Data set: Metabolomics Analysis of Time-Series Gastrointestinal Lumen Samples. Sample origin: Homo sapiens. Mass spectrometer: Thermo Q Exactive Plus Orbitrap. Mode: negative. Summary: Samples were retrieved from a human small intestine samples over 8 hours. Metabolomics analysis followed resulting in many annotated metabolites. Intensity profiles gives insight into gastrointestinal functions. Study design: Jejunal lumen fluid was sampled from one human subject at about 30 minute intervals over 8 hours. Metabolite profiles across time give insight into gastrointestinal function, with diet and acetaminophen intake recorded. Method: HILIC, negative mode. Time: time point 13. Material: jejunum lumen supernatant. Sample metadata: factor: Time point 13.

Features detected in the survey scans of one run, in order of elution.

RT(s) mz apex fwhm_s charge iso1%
275 80.915 1.2e7 4 - -
275 89.023 2.3e6 3 - -
277 224.762 8.2e5 8 - -
277 100.932 1.1e6 1 - -
277 222.763 1.0e6 8 - -
277 91.002 9.0e5 4 - -
278 78.917 3.8e6 2 - -
278 168.032 1.2e6 4 1 5
278 89.023 2.9e6 4 1 4
278 228.053 1.1e6 4 1 6
278 482.293 1.7e6 3 1 32
283 112.076 1.3e6 3 - -
283 216.050 1.2e6 5 - -
283 225.087 1.3e6 4 1 11
284 91.002 1.1e6 8 1 2
285 89.023 1.9e6 4 - -
285 112.076 1.3e6 4 - -
285 100.932 8.9e5 2 - -
287 89.023 2.1e6 6 - -
289 91.002 9.9e5 2 1 3
291 130.049 1.1e6 2 - -
292 448.305 2.1e8 8 1 29
292 897.619 2.5e6 4 1 46
292 112.076 2.2e6 5 - -
293 130.049 1.2e6 2 - -
293 91.002 9.1e5 4 - -
294 89.023 1.8e6 2 - -
294 112.077 1.7e6 6 - -
294 130.049 1.4e6 1 - -
294 91.002 8.5e5 2 - -
297 91.002 1.0e6 4 - -
297 112.076 2.0e6 4 - -
299 112.078 1.1e6 5 - -
300 91.002 9.2e5 5 - -
301 194.995 1.2e6 4 1 6
302 89.023 3.1e6 14 - -
303 199.060 3.0e6 7 1 10
305 91.002 8.9e5 2 - -
306 243.061 5.1e6 4 1 10
306 289.067 1.9e6 4 1 12
306 258.097 1.1e6 5 1 12
306 279.038 1.1e6 4 1 10
307 496.272 4.0e6 3 1 30
307 91.002 8.8e5 2 - -
307 208.060 8.6e5 5 1 11
308 112.050 5.1e6 4 1 4
308 254.622 2.3e6 3 2 28
309 510.251 2.0e6 3 1 28
309 115.069 1.7e6 3 - -
309 506.347 1.6e6 3 1 31
310 91.002 8.7e5 5 - -
312 89.023 2.8e6 2 - -
313 496.272 4.4e6 3 1 29
314 184.060 2.2e6 6 - -
316 498.288 5.4e6 3 1 30
317 91.002 9.0e5 3 - -
318 224.061 9.0e5 2 2 21
319 512.267 2.6e7 4 1 29
319 255.630 4.3e6 5 2 30
319 510.251 1.1e6 4 1 39
319 512.768 8.5e5 4 1 13
320 91.002 9.4e5 4 - -
320 241.118 2.1e7 4 1 12
321 498.288 5.0e6 2 1 29
321 483.244 2.4e6 2 1 26
322 89.023 2.6e6 2 - -
322 194.102 3.4e6 4 1 8
324 91.002 8.5e5 4 - -
324 512.303 1.2e6 3 1 28
324 89.023 3.0e6 2 - -
326 251.077 1.0e6 3 1 11
326 132.866 8.7e5 3 - -
326 89.023 3.6e6 2 1 4
326 236.055 1.1e6 3 1 13
326 300.637 8.8e5 3 2 39
326 275.113 8.0e5 3 1 12
326 239.076 9.9e6 3 1 8
326 229.047 2.3e6 3 1 8
326 231.930 1.1e6 5 - -
327 132.866 9.0e5 2 - -
327 297.118 8.0e5 3 1 10
327 91.002 9.0e5 3 - -
329 89.023 1.0e6 1 - -
329 498.493 8.7e5 5 1 29
330 498.287 1.9e8 6 1 29
330 124.572 2.1e6 6 - -
330 483.272 1.2e6 2 1 23
330 124.575 1.0e6 6 - -
331 89.023 1.2e6 4 - -
332 500.285 5.3e6 6 1 37
332 500.293 6.8e6 6 - -
332 498.331 1.3e6 6 1 25
333 498.322 9.7e5 3 - -
334 91.002 9.5e5 6 - -
335 89.023 1.6e6 2 1 4
336 293.629 1.5e6 4 2 31
336 478.293 1.5e6 4 1 26
336 540.329 4.4e6 4 1 28
336 564.329 1.9e6 4 - -
339 154.035 1.0e6 2 - -
339 556.329 1.6e7 4 1 33
339 507.222 9.7e5 3 1 30
340 279.613 1.4e7 3 2 29
340 476.276 1.1e7 4 1 25
340 280.611 8.9e5 3 2 36
341 197.067 2.6e6 3 1 8
341 243.043 2.3e6 5 1 9
341 529.300 9.0e5 4 1 27
342 154.035 1.8e6 4 - -
344 462.285 2.8e6 5 1 29
344 554.314 1.8e6 3 1 32
345 89.023 1.4e6 6 - -
345 241.118 1.1e6 4 1 12
345 91.002 8.8e5 9 - -
345 297.118 1.4e6 4 1 12
346 151.025 1.6e6 3 1 5
347 277.155 3.1e6 4 1 16
348 280.621 1.7e7 3 2 30
348 562.250 4.3e6 3 1 30
348 279.613 2.7e6 3 2 28
348 281.619 1.2e6 3 2 32
348 114.029 9.7e5 2 1 4
348 293.087 8.7e5 4 1 12
349 157.035 1.4e7 3 1 4
349 91.002 9.1e5 6 - -
350 473.275 9.7e5 3 1 28
350 154.035 1.0e6 6 - -
351 328.161 1.7e6 3 2 36
353 316.996 3.0e6 4 1 12
355 481.243 7.5e6 3 1 27
355 367.102 8.4e6 24 1 19
355 342.238 1.5e6 3 1 17
356 89.023 1.2e6 17 - -
357 209.065 3.7e6 4 1 9
357 199.036 1.4e6 4 1 7
357 355.166 2.9e6 2 2 40
358 489.269 1.4e6 3 1 28
359 464.300 3.6e6 3 1 28
359 185.030 6.4e6 8 1 6
359 228.036 4.2e6 8 1 7
359 142.024 1.6e6 5 1 5
360 512.267 1.4e6 3 1 29
361 723.379 4.2e6 2 1 38
362 526.246 2.5e6 2 1 28
362 263.103 1.3e6 3 1 15
365 328.161 8.6e5 3 2 35
365 723.379 1.6e6 3 1 37
366 181.035 3.7e6 3 1 7
366 94.979 1.1e6 4 - -
368 190.071 8.8e5 4 1 8
369 528.298 2.2e6 2 1 32
370 514.282 3.1e6 3 1 30
370 316.165 3.0e6 3 1 19
371 528.262 8.5e5 3 1 27
372 243.170 1.3e7 3 1 13
373 227.102 4.5e6 2 1 11
373 231.930 9.3e5 42 - -
373 328.161 9.1e5 2 2 34
373 91.002 9.2e5 8 - -
373 263.139 8.8e5 3 1 19
375 464.300 3.3e8 3 1 29
375 116.075 3.6e6 3 - -
375 116.077 1.8e6 3 - -
375 116.326 1.1e6 3 - -
377 514.282 1.8e8 3 1 30
377 128.570 2.0e6 3 - -
377 517.281 1.9e6 3 1 15
377 128.573 9.7e5 3 - -
381 277.155 1.3e6 3 1 16
382 528.262 1.6e7 3 1 29
382 263.627 2.5e6 3 2 25
383 462.285 9.2e5 3 1 29
385 287.611 2.3e6 3 2 31
386 367.102 4.7e6 22 1 19
388 288.618 5.4e6 2 2 28
388 578.245 1.9e6 2 1 28
390 311.070 8.7e5 3 1 13
391 231.930 1.0e6 31 - -
392 259.075 1.0e7 4 1 11
392 519.157 1.1e6 3 1 25
393 524.298 1.1e6 2 1 29
395 181.035 2.7e6 3 1 7
395 91.002 8.8e5 13 - -
397 91.002 8.5e5 4 - -
399 228.036 9.3e6 4 1 7
399 185.030 1.9e6 4 1 5
399 596.147 9.2e5 4 1 25
402 166.016 1.8e6 2 1 5
402 571.287 9.2e5 2 1 29
403 91.002 8.2e5 10 - -
405 182.031 1.7e6 7 - -
407 263.139 9.5e5 3 1 14
408 229.155 3.0e6 3 1 12
409 197.807 3.3e6 2 - -
409 195.810 2.9e6 2 - -
409 162.838 2.6e6 5 - -
409 660.341 2.5e6 2 1 38
409 255.821 1.8e6 3 - -
409 257.818 1.6e6 3 - -
410 608.343 1.0e6 2 1 37
410 337.092 8.7e5 3 1 20
410 208.933 1.2e6 2 - -
410 92.926 8.8e5 2 - -
412 293.150 1.0e6 2 1 17
414 208.933 9.6e5 1 - -
414 254.066 8.0e5 4 1 12
415 352.103 7.4e6 3 1 18
415 367.102 3.9e6 3 1 17
415 160.840 3.7e6 2 - -
415 162.838 3.6e6 4 1 3
415 334.116 3.1e6 2 1 14
415 298.140 2.5e6 3 1 13
415 381.048 1.4e6 2 1 15
415 134.893 9.4e5 9 - -
415 92.926 9.3e5 3 - -
416 255.821 2.7e6 3 - -
416 257.818 2.6e6 3 - -
416 259.815 9.1e5 3 - -
417 197.807 5.8e6 3 1 2
417 195.810 4.6e6 3 1 2
418 610.358 5.7e6 2 1 36
418 203.081 3.2e6 2 1 12
419 334.116 1.6e6 2 1 13
419 261.123 1.1e6 8 1 16
419 298.140 1.1e6 2 1 14
420 164.070 5.0e6 3 1 9
420 124.990 2.0e6 2 1 2
420 231.930 1.0e6 4 - -
422 91.002 8.0e5 27 - -
424 128.958 1.0e7 4 1 2
427 130.086 2.8e6 3 1 6
429 151.060 2.7e6 3 1 6
433 352.103 1.0e6 13 1 17
438 231.930 1.4e6 15 - -
438 227.139 1.5e6 10 1 11
442 328.150 2.0e6 3 1 16
442 364.127 8.9e5 3 1 15
443 258.074 2.0e6 3 1 8
445 253.118 8.1e5 3 1 13
450 112.984 8.0e5 6 - -
451 155.008 1.9e6 1 - -
452 111.018 5.0e6 2 1 4
452 155.008 6.8e6 3 1 6
458 233.065 4.6e6 15 1 10
458 215.031 4.0e6 12 1 7
458 353.087 2.6e6 14 1 18
458 112.984 1.2e6 8 - -
459 349.016 1.4e6 2 1 11
461 89.023 1.1e6 10 - -
462 269.059 4.1e6 3 1 11
462 182.027 2.4e6 3 1 9
463 133.049 9.5e5 14 1 6
463 131.033 9.2e5 4 1 6
468 112.984 2.4e7 2 - -
468 89.023 1.5e6 7 - -
471 71.012 9.6e5 1 - -
472 112.984 7.1e7 5 1 2
472 248.959 5.5e6 4 1 5
472 180.972 3.3e6 5 1 4
472 316.947 3.2e6 5 1 6
472 384.934 1.5e6 6 1 8
472 452.921 1.1e6 10 1 9
472 91.002 8.1e5 6 - -
473 89.023 6.7e6 2 - -
475 179.055 1.6e7 6 1 6
475 89.023 8.9e6 3 1 3
475 225.060 6.9e6 6 1 8
475 113.023 3.6e6 3 1 5
475 119.033 3.2e6 4 1 5
475 71.012 2.8e6 5 1 4
475 161.044 2.6e6 6 1 7
475 143.033 1.9e6 6 1 7
475 131.033 9.0e5 4 1 7
475 101.023 2.3e6 6 1 4
475 181.070 1.6e6 7 1 8
475 299.097 1.3e6 4 1 12
478 91.002 8.6e5 9 - -
479 239.076 1.0e6 3 1 10
480 133.049 2.6e6 2 1 5
480 332.182 1.3e6 3 1 15
480 257.077 8.7e5 5 1 12
480 215.032 8.4e5 3 1 7
481 217.118 6.0e6 3 1 9
482 233.076 1.2e6 2 1 10
482 243.061 3.6e6 2 1 10
482 245.113 1.5e6 3 1 12
482 173.044 1.4e6 3 1 7
483 215.066 2.4e6 3 1 9
483 259.129 2.3e6 3 1 11
483 185.092 9.4e5 2 1 10
484 112.984 8.7e5 2 - -
485 173.092 2.2e6 4 - -
485 173.008 2.0e6 2 1 7
486 275.070 1.7e6 3 1 12
487 245.113 1.3e6 3 1 9
488 256.093 8.8e6 3 1 11
488 274.140 1.3e6 3 1 14
488 91.002 8.4e5 9 - -
489 318.166 1.2e6 3 1 15
490 217.118 2.6e6 3 1 10
492 130.061 1.2e6 1 1 5
492 88.039 2.7e6 3 1 3
492 174.076 2.0e6 3 1 7
492 346.161 3.2e6 3 1 15
492 244.129 3.1e6 3 1 10
492 130.061 9.3e5 3 1 7
493 353.087 9.2e6 4 1 18
493 233.066 3.0e6 5 1 10
493 163.060 2.8e6 4 1 6
493 258.145 2.5e6 2 1 12
493 133.049 2.1e6 4 1 5
493 191.055 1.6e6 4 1 8
493 147.028 1.2e6 5 1 7
493 314.098 1.2e6 2 1 14
493 281.113 8.8e5 2 1 15
493 203.102 7.1e6 2 1 9
493 359.192 1.1e6 2 1 13
494 274.140 1.3e6 3 1 12
495 230.114 3.9e6 3 1 10
495 91.002 8.8e5 6 - -
497 245.113 3.8e6 3 1 11
498 242.077 1.3e6 3 1 9
498 78.957 9.7e5 2 - -
499 221.005 1.2e6 4 1 6
499 110.984 1.9e6 2 - -
500 465.079 1.8e6 7 1 19
500 78.957 1.6e6 2 - -
503 118.049 1.0e7 3 1 5
503 138.969 1.7e6 2 1 2
504 123.081 2.0e6 3 1 4
505 245.113 2.7e6 2 1 10
506 231.098 2.4e6 2 1 10
506 91.002 8.7e5 4 - -
507 331.161 3.7e6 3 1 14
507 574.283 1.1e6 2 1 27
508 159.076 2.1e6 3 1 7
508 321.082 8.8e5 3 1 13
509 203.102 2.6e6 3 1 8
509 91.002 8.8e5 4 - -
509 304.150 9.9e5 3 1 13
510 236.076 1.0e6 3 1 9
511 377.084 1.4e6 6 - -
511 290.087 1.1e6 15 1 12
512 281.087 1.7e6 2 1 11
512 287.135 9.8e5 3 1 11
513 231.931 5.1e6 44 - -
513 187.940 1.6e6 44 - -
514 387.113 6.9e6 3 1 15
514 341.108 3.0e6 3 1 13
515 231.097 1.9e6 3 1 9
517 304.150 1.3e6 3 1 13
520 164.037 1.7e6 4 1 5
522 245.042 1.6e6 3 1 8
523 242.114 2.2e6 10 1 12
523 302.100 1.1e6 3 1 10
523 91.002 9.4e5 6 - -
523 236.076 9.4e5 4 1 8
523 145.060 5.4e7 3 1 6
523 150.092 5.4e6 3 1 6
523 127.050 2.6e6 3 1 5
523 128.034 9.1e5 3 1 5
524 487.177 2.6e6 3 1 18
524 201.087 2.5e6 3 1 8
524 91.002 8.8e5 5 - -
525 337.077 1.6e6 3 1 13
526 104.034 3.9e6 1 1 8
527 104.034 8.1e6 2 1 4
527 149.044 2.3e6 18 1 6
527 237.061 8.0e5 3 1 8
528 107.053 4.4e6 3 1 3
528 418.193 1.8e6 2 1 17
528 189.087 1.4e6 2 1 8
532 131.045 3.8e6 4 1 1
532 337.077 1.4e6 3 1 14
532 473.161 9.2e5 3 1 19
533 149.063 8.2e6 3 1 4
533 146.044 7.8e6 3 1 6
533 151.076 4.1e6 3 1 5
533 491.179 1.3e6 3 1 25
533 488.161 1.2e6 3 1 20
534 91.002 9.0e5 5 - -
535 217.082 1.2e6 3 1 10
536 219.097 9.3e5 3 1 9
537 175.071 2.0e6 3 1 7
537 174.087 8.8e5 3 1 6
537 179.055 1.9e7 21 1 7
538 225.060 4.1e6 3 1 8
539 161.044 2.4e6 5 1 6
539 521.171 1.4e6 7 1 19
540 387.113 9.1e6 7 1 16
540 341.108 3.9e6 7 1 14
541 91.002 9.0e5 8 - -
543 135.028 1.6e6 8 - -
544 533.171 1.6e6 7 1 22
544 203.066 1.5e6 3 1 7
547 371.118 1.7e6 25 1 15
548 91.002 8.8e5 3 - -
549 135.028 1.5e6 3 - -
549 175.071 1.2e6 2 1 6
550 267.071 6.7e6 3 1 10
